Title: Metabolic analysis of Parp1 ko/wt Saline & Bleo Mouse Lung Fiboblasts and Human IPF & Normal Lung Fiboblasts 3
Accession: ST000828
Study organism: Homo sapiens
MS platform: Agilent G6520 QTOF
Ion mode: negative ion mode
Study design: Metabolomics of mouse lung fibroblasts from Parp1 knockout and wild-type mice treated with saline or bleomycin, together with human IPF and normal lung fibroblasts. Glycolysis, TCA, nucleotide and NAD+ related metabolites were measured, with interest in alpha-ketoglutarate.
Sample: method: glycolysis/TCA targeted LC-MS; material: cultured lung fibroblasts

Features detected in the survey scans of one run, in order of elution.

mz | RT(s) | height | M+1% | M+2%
504.985 | 731 | 1.5e3 | - | -
404.970 | 731 | 1.2e3 | - | -
460.938 | 731 | 8.0e2 | - | -
797.003 | 732 | 2.7e3 | - | -
692.966 | 732 | 2.3e3 | - | -
389.028 | 732 | 1.9e3 | - | -
926.955 | 732 | 8.4e2 | - | -
552.944 | 733 | 1.2e3 | - | -
562.922 | 733 | 7.6e2 | - | -
797.995 | 734 | 9.3e2 | - | -
878.987 | 735 | 1.9e3 | - | -
634.944 | 735 | 1.2e3 | - | -
1018.935 | 735 | 9.5e2 | - | -
291.007 | 735 | 9.5e2 | - | -
716.022 | 736 | 1.6e3 | - | -
807.985 | 736 | 1.5e3 | - | -
967.998 | 736 | 1.1e3 | - | -
255.106 | 737 | 1.4e3 | - | -
696.983 | 737 | 1.2e3 | - | -
590.940 | 737 | 1.2e3 | - | -
778.986 | 737 | 9.1e2 | - | -
131.080 | 737 | 8.7e2 | - | -
844.947 | 737 | 8.3e2 | - | -
238.969 | 737 | 8.2e2 | - | -
732.895 | 737 | 8.1e2 | - | -
445.983 | 738 | 1.2e3 | - | -
60.017 | 739 | 1.4e3 | - | -
754.942 | 739 | 1.2e3 | - | -
1018.949 | 739 | 8.8e2 | - | -
822.001 | 739 | 7.9e2 | - | -
299.007 | 739 | 7.5e2 | - | -
672.944 | 740 | 1.3e3 | - | -
235.179 | 740 | 8.2e2 | - | -
322.967 | 741 | 1.5e3 | - | -
130.086 | 741 | 1.1e3 | - | -
306.939 | 741 | 8.6e2 | - | -
836.927 | 741 | 7.9e2 | - | -
296.931 | 742 | 8.5e2 | - | -
470.943 | 743 | 1.1e3 | - | -
730.904 | 743 | 9.3e2 | - | -
610.975 | 744 | 1.7e3 | - | -
844.938 | 744 | 9.9e2 | - | -
508.937 | 744 | 9.5e2 | - | -
455.009 | 744 | 8.8e2 | - | -
528.900 | 745 | 1.2e3 | - | -
778.963 | 745 | 1.0e3 | - | -
648.898 | 745 | 9.9e2 | - | -
762.955 | 745 | 8.7e2 | - | -
807.980 | 746 | 1.4e3 | - | -
798.937 | 746 | 1.2e3 | - | -
978.960 | 746 | 7.6e2 | - | -
173.104 | 747 | 2.6e3 | - | -
668.945 | 747 | 1.2e3 | - | -
249.034 | 747 | 7.7e2 | - | -
936.936 | 748 | 1.0e3 | - | -
778.980 | 748 | 9.0e2 | - | -
235.176 | 748 | 8.7e2 | - | -
550.946 | 749 | 2.7e3 | - | -
378.935 | 749 | 8.2e2 | - | -
303.000 | 750 | 8.7e2 | - | -
192.070 | 750 | 7.7e2 | - | -
584.855 | 750 | 7.6e2 | - | -
716.938 | 751 | 1.0e3 | - | -
346.018 | 751 | 9.7e2 | - | -
1007.977 | 751 | 7.7e2 | - | -
444.899 | 752 | 1.2e3 | - | -
879.041 | 752 | 8.1e2 | - | -
179.056 | 752 | 7.8e2 | - | -
796.988 | 753 | 1.9e3 | - | -
246.049 | 753 | 1.1e3 | - | -
471.026 | 753 | 8.1e2 | - | -
590.941 | 754 | 1.3e3 | - | -
730.901 | 754 | 8.7e2 | - | -
271.082 | 754 | 7.7e2 | - | -
263.013 | 755 | 3.2e3 | - | -
586.957 | 755 | 1.1e3 | - | -
716.012 | 755 | 8.4e2 | - | -
257.045 | 756 | 1.1e3 | - | -
346.018 | 756 | 9.0e2 | - | -
299.010 | 756 | 8.3e2 | - | -
363.061 | 757 | 1.5e3 | - | -
856.962 | 757 | 1.4e3 | - | -
680.948 | 757 | 1.1e3 | - | -
246.046 | 757 | 1.0e3 | - | -
225.084 | 758 | 2.4e3 | - | -
203.103 | 758 | 2.2e3 | - | -
608.900 | 758 | 1.4e3 | - | -
388.940 | 758 | 1.1e3 | - | -
192.067 | 758 | 8.4e2 | - | -
283.038 | 758 | 8.2e2 | - | -
306.935 | 758 | 7.6e2 | - | -
340.986 | 759 | 1.3e3 | - | -
450.974 | 759 | 9.8e2 | - | -
854.947 | 759 | 9.1e2 | - | -
386.942 | 760 | 2.9e3 | - | -
715.006 | 760 | 2.6e3 | - | -
362.900 | 760 | 9.7e2 | - | -
238.967 | 760 | 7.5e2 | - | -
526.903 | 761 | 1.4e3 | - | -
504.968 | 761 | 1.0e3 | - | -
528.895 | 761 | 8.4e2 | - | -
527.986 | 761 | 8.1e2 | - | -
484.976 | 762 | 1.9e3 | - | -
363.066 | 762 | 1.4e3 | - | -
235.179 | 762 | 1.0e3 | - | -
978.973 | 762 | 8.5e2 | - | -
668.920 | 762 | 7.5e2 | - | -
256.235 | 763 | 2.1e3 | - | -
614.982 | 763 | 1.7e3 | - | -
246.049 | 763 | 1.1e3 | - | -
484.895 | 763 | 8.6e2 | - | -
411.991 | 763 | 7.6e2 | - | -
187.023 | 763 | 7.5e2 | - | -
222.934 | 764 | 1.4e3 | - | -
470.940 | 764 | 1.3e3 | - | -
362.896 | 764 | 1.0e3 | - | -
378.930 | 764 | 9.1e2 | - | -
171.100 | 764 | 9.0e2 | - | -
130.087 | 764 | 8.8e2 | - | -
494.298 | 764 | 7.5e2 | - | -
450.090 | 765 | 2.1e3 | - | -
648.901 | 765 | 9.4e2 | - | -
271.086 | 765 | 9.3e2 | - | -
566.898 | 765 | 8.1e2 | - | -
208.071 | 766 | 9.2e2 | - | -
446.901 | 766 | 7.6e2 | - | -
152.995 | 767 | 9.6e2 | - | -
566.976 | 767 | 8.2e2 | - | -
291.007 | 767 | 7.8e2 | - | -
247.040 | 768 | 2.3e3 | - | -
532.980 | 768 | 1.3e3 | - | -
177.039 | 768 | 9.5e2 | - | -
772.989 | 768 | 9.1e2 | - | -
171.017 | 769 | 1.6e3 | - | -
261.057 | 769 | 1.3e3 | - | -
121.033 | 769 | 8.5e2 | - | -
384.998 | 769 | 7.7e2 | - | -
320.971 | 770 | 3.4e3 | - | -
303.001 | 770 | 1.4e3 | - | -
668.908 | 770 | 7.8e2 | - | -
491.049 | 771 | 1.3e3 | - | -
526.904 | 771 | 1.2e3 | - | -
573.053 | 771 | 9.3e2 | - | -
984.013 | 771 | 9.3e2 | - | -
299.005 | 771 | 8.0e2 | - | -
487.285 | 771 | 7.6e2 | - | -
409.047 | 772 | 2.0e3 | 21 | -
285.100 | 772 | 2.0e3 | - | -
820.977 | 772 | 1.0e3 | - | -
255.109 | 772 | 9.5e2 | - | -
552.029 | 772 | 9.1e2 | - | -
115.075 | 772 | 8.3e2 | - | -
634.932 | 772 | 7.7e2 | - | -
338.939 | 773 | 1.7e3 | - | -
590.946 | 773 | 9.9e2 | - | -
364.894 | 773 | 9.3e2 | - | -
772.951 | 773 | 9.1e2 | - | -
528.899 | 773 | 7.9e2 | - | -
368.971 | 773 | 7.7e2 | - | -
692.935 | 774 | 9.0e2 | - | -
610.899 | 774 | 8.5e2 | - | -
193.053 | 775 | 2.2e3 | - | -
176.044 | 775 | 1.7e3 | - | -
422.932 | 775 | 1.1e3 | - | -
235.177 | 775 | 7.7e2 | - | -
608.979 | 776 | 2.3e3 | - | -
796.952 | 776 | 1.2e3 | - | -
610.977 | 776 | 1.0e3 | - | -
716.944 | 776 | 8.4e2 | - | -
235.181 | 776 | 7.5e2 | - | -
179.055 | 777 | 1.3e3 | - | -
690.981 | 778 | 1.9e3 | - | -
171.024 | 778 | 1.6e3 | - | -
249.036 | 778 | 9.0e2 | - | -
298.922 | 778 | 8.8e2 | - | -
820.988 | 778 | 8.6e2 | - | -
1063.027 | 778 | 7.9e2 | - | -
714.951 | 779 | 1.4e3 | - | -
797.031 | 779 | 8.6e2 | - | -
165.040 | 780 | 2.2e3 | - | -
470.940 | 780 | 8.9e2 | - | -
502.940 | 781 | 1.4e3 | 63 | -
389.028 | 781 | 7.7e2 | - | -
666.943 | 782 | 1.1e3 | - | -
192.069 | 782 | 8.0e2 | - | -
378.102 | 783 | 1.3e3 | - | -
307.062 | 783 | 1.1e3 | - | -
504.971 | 783 | 1.1e3 | - | -
982.303 | 783 | 9.6e2 | - | -
284.267 | 784 | 1.5e3 | - | -
632.947 | 784 | 1.3e3 | - | -
363.979 | 784 | 8.4e2 | - | -
422.986 | 784 | 7.9e2 | - | -
633.030 | 785 | 2.2e3 | - | -
256.059 | 785 | 1.2e3 | - | -
404.974 | 785 | 8.4e2 | - | -
444.899 | 786 | 9.7e2 | - | -
256.934 | 786 | 8.8e2 | - | -
280.896 | 786 | 8.3e2 | - | -
337.232 | 786 | 7.8e2 | - | -
390.100 | 787 | 1.6e3 | - | -
280.892 | 787 | 8.2e2 | - | -
227.199 | 788 | 1.1e3 | - | -
378.931 | 788 | 8.3e2 | - | -
526.901 | 789 | 9.6e2 | - | -
528.982 | 789 | 8.4e2 | - | -
574.986 | 791 | 1.4e3 | - | -
550.942 | 791 | 1.3e3 | - | -
532.977 | 791 | 1.3e3 | - | -
282.978 | 791 | 8.7e2 | - | -
263.014 | 792 | 2.7e3 | - | -
426.934 | 792 | 9.7e2 | - | -
364.050 | 792 | 9.5e2 | - | -
856.980 | 792 | 7.7e2 | - | -
419.013 | 793 | 1.1e3 | - | -
450.976 | 794 | 1.2e3 | - | -
984.004 | 795 | 1.2e3 | - | -
967.998 | 795 | 1.2e3 | - | -
124.987 | 795 | 9.7e2 | - | -
605.995 | 796 | 1.7e3 | - | -
312.964 | 796 | 1.2e3 | - | -
508.941 | 796 | 1.2e3 | - | -
337.011 | 797 | 2.9e3 | - | -
361.010 | 797 | 2.2e3 | - | -
229.997 | 797 | 2.0e3 | - | -
349.037 | 797 | 1.4e3 | - | -
234.980 | 797 | 1.4e3 | - | -
130.019 | 797 | 1.4e3 | - | -
192.026 | 797 | 7.8e2 | - | -
255.011 | 798 | 2.8e3 | - | -
173.101 | 798 | 1.6e3 | - | -
100.011 | 798 | 1.4e3 | - | -
83.013 | 798 | 1.2e3 | - | -
358.995 | 798 | 1.2e3 | - | -
157.010 | 798 | 9.5e2 | - | -
73.029 | 798 | 9.5e2 | - | -
344.937 | 798 | 7.5e2 | - | -
145.012 | 799 | 3.3e3 | - | -
143.106 | 799 | 1.5e3 | - | -
71.014 | 799 | 1.0e3 | - | -
147.029 | 800 | 2.7e3 | - | -
304.938 | 800 | 2.4e3 | - | -
233.025 | 800 | 2.0e3 | - | -
156.966 | 800 | 1.1e3 | - | -
274.138 | 800 | 8.7e2 | - | -
224.933 | 800 | 8.0e2 | - | -
232.983 | 801 | 2.4e3 | - | -
102.019 | 801 | 1.7e3 | - | -
286.973 | 801 | 1.6e3 | - | -
194.989 | 801 | 1.1e3 | - | -
443.013 | 801 | 7.7e2 | - | -
257.030 | 802 | 1.8e3 | - | -
197.006 | 802 | 1.6e3 | - | -
258.985 | 802 | 1.1e3 | - | -
426.939 | 802 | 1.1e3 | - | -
85.029 | 803 | 3.1e3 | - | -
281.248 | 803 | 1.5e3 | - | -
325.038 | 803 | 1.2e3 | - | -
516.952 | 803 | 7.6e2 | - | -
101.022 | 804 | 1.0e3 | - | -
113.990 | 805 | 8.4e2 | - | -
270.944 | 805 | 7.8e2 | - | -
84.993 | 806 | 8.9e2 | - | -
115.075 | 806 | 8.5e2 | - | -
273.036 | 807 | 2.6e3 | - | -
337.234 | 808 | 8.8e2 | - | -
116.069 | 808 | 8.4e2 | - | -
406.095 | 809 | 2.7e3 | - | -
222.935 | 809 | 2.0e3 | - | -
382.050 | 809 | 1.7e3 | - | -
368.976 | 809 | 1.6e3 | - | -
346.071 | 809 | 1.4e3 | - | -
996.288 | 809 | 7.8e2 | - | -
131.082 | 810 | 1.1e3 | - | -
434.948 | 810 | 8.3e2 | - | -
340.987 | 810 | 8.3e2 | - | -
116.035 | 811 | 1.4e3 | - | -
450.979 | 811 | 1.0e3 | - | -
468.941 | 812 | 1.1e3 | - | -
246.900 | 812 | 9.8e2 | - | -
352.946 | 813 | 9.7e2 | - | -
258.844 | 814 | 8.7e2 | - | -
410.900 | 815 | 9.0e2 | - | -
257.041 | 815 | 8.9e2 | - | -
352.860 | 815 | 8.1e2 | - | -
285.097 | 815 | 7.7e2 | - | -
581.958 | 816 | 7.6e2 | - | -
238.964 | 817 | 8.0e2 | - | -
723.495 | 818 | 2.2e3 | - | -
719.464 | 818 | 2.1e3 | 47 | -
267.077 | 818 | 8.5e2 | - | -
227.098 | 819 | 2.3e3 | - | -
344.931 | 819 | 1.1e3 | - | -
306.936 | 819 | 8.5e2 | - | -
362.895 | 819 | 8.4e2 | - | -
721.479 | 820 | 1.7e3 | 54 | -
256.850 | 820 | 1.1e3 | - | -
437.073 | 821 | 2.0e3 | - | -
203.055 | 821 | 1.2e3 | - | -
755.986 | 821 | 1.1e3 | - | -
258.847 | 821 | 1.0e3 | - | -
426.934 | 821 | 9.3e2 | - | -
444.981 | 822 | 8.3e2 | - | -
270.941 | 822 | 8.2e2 | - | -
280.894 | 823 | 1.2e3 | - | -
724.498 | 823 | 1.0e3 | - | -
180.927 | 823 | 9.1e2 | - | -
128.032 | 823 | 8.3e2 | - | -
984.004 | 824 | 1.3e3 | - | -
856.980 | 824 | 7.7e2 | - | -
410.897 | 825 | 7.7e2 | - | -
402.972 | 826 | 1.0e3 | - | -
363.072 | 826 | 8.9e2 | - | -
173.101 | 826 | 7.7e2 | - | -
695.463 | 827 | 3.3e3 | - | -
154.942 | 828 | 1.4e3 | - | -
262.929 | 828 | 1.3e3 | - | -
333.058 | 829 | 2.3e3 | - | -
697.476 | 829 | 1.5e3 | - | -
352.863 | 829 | 8.7e2 | - | -
164.977 | 829 | 7.6e2 | - | -
696.469 | 832 | 1.3e3 | - | -
393.085 | 833 | 7.8e2 | - | -
204.004 | 834 | 8.8e2 | - | -
115.075 | 835 | 8.9e2 | - | -
722.489 | 835 | 7.7e2 | - | -
198.892 | 836 | 1.7e3 | - | -
180.927 | 836 | 9.4e2 | - | -
227.201 | 836 | 9.2e2 | - | -
700.500 | 836 | 7.5e2 | 57 | -
246.897 | 837 | 1.6e3 | - | -
188.938 | 837 | 1.4e3 | - | -
304.855 | 837 | 1.2e3 | - | -
171.135 | 837 | 7.8e2 | - | -
168.027 | 838 | 1.8e3 | - | -
280.894 | 838 | 1.1e3 | - | -
200.889 | 838 | 1.0e3 | - | -
238.884 | 838 | 1.0e3 | - | -
285.098 | 838 | 9.0e2 | - | -
226.003 | 838 | 8.5e2 | - | -
152.938 | 839 | 1.9e3 | - | -
204.970 | 839 | 1.4e3 | - | -
256.850 | 839 | 1.3e3 | - | -
699.493 | 839 | 1.3e3 | - | -
352.859 | 839 | 1.2e3 | - | -
238.887 | 839 | 9.8e2 | - | -
258.985 | 839 | 8.9e2 | - | -
154.942 | 840 | 1.5e3 | - | -
240.882 | 840 | 9.1e2 | - | -
364.810 | 840 | 8.5e2 | - | -
393.079 | 840 | 8.2e2 | - | -
172.957 | 841 | 1.5e3 | - | -
198.969 | 841 | 1.4e3 | - | -
328.899 | 841 | 1.1e3 | - | -
344.931 | 841 | 8.0e2 | - | -
693.448 | 841 | 7.7e2 | - | -
696.466 | 842 | 1.8e3 | - | -
143.106 | 844 | 1.0e3 | - | -
299.004 | 844 | 1.0e3 | - | -
333.962 | 844 | 7.7e2 | - | -
317.933 | 845 | 1.6e3 | - | -
672.467 | 845 | 1.5e3 | - | -
259.975 | 846 | 2.2e3 | - | -
504.886 | 846 | 8.1e2 | - | -
327.888 | 846 | 7.8e2 | - | -
269.928 | 847 | 2.4e3 | - | -
271.976 | 847 | 1.1e3 | - | -
341.979 | 847 | 9.4e2 | - | -
375.893 | 847 | 8.3e2 | - | -
299.971 | 847 | 8.1e2 | - | -
357.927 | 847 | 7.5e2 | - | -
276.006 | 848 | 1.8e3 | - | -
271.927 | 848 | 1.6e3 | - | -
191.013 | 848 | 9.2e2 | - | -
309.919 | 848 | 8.9e2 | - | -
247.946 | 848 | 7.7e2 | - | -
446.929 | 849 | 1.9e3 | - | -
371.004 | 849 | 1.3e3 | - | -
623.930 | 849 | 1.3e3 | - | -
111.015 | 849 | 1.1e3 | - | -
428.962 | 849 | 1.0e3 | - | -
176.036 | 849 | 8.5e2 | - | -
358.012 | 849 | 7.7e2 | - | -
671.463 | 850 | 3.5e3 | - | -
565.971 | 850 | 3.1e3 | 19 | 40
742.972 | 850 | 2.0e3 | 17 | 33
390.967 | 850 | 1.6e3 | - | -
293.968 | 850 | 1.3e3 | - | -
448.928 | 850 | 1.1e3 | - | -
436.975 | 850 | 7.8e2 | - | -
543.988 | 851 | 2.2e3 | 25 | -
720.988 | 851 | 1.3e3 | - | -
840.032 | 852 | 3.0e3 | 27 | -
194.003 | 852 | 2.8e3 | - | -
685.011 | 852 | 2.5e3 | 26 | -
318.017 | 852 | 1.8e3 | - | -
897.991 | 852 | 1.1e3 | - | -
919.977 | 852 | 9.9e2 | - | -
310.032 | 853 | 2.1e3 | - | -
674.482 | 853 | 1.7e3 | - | -
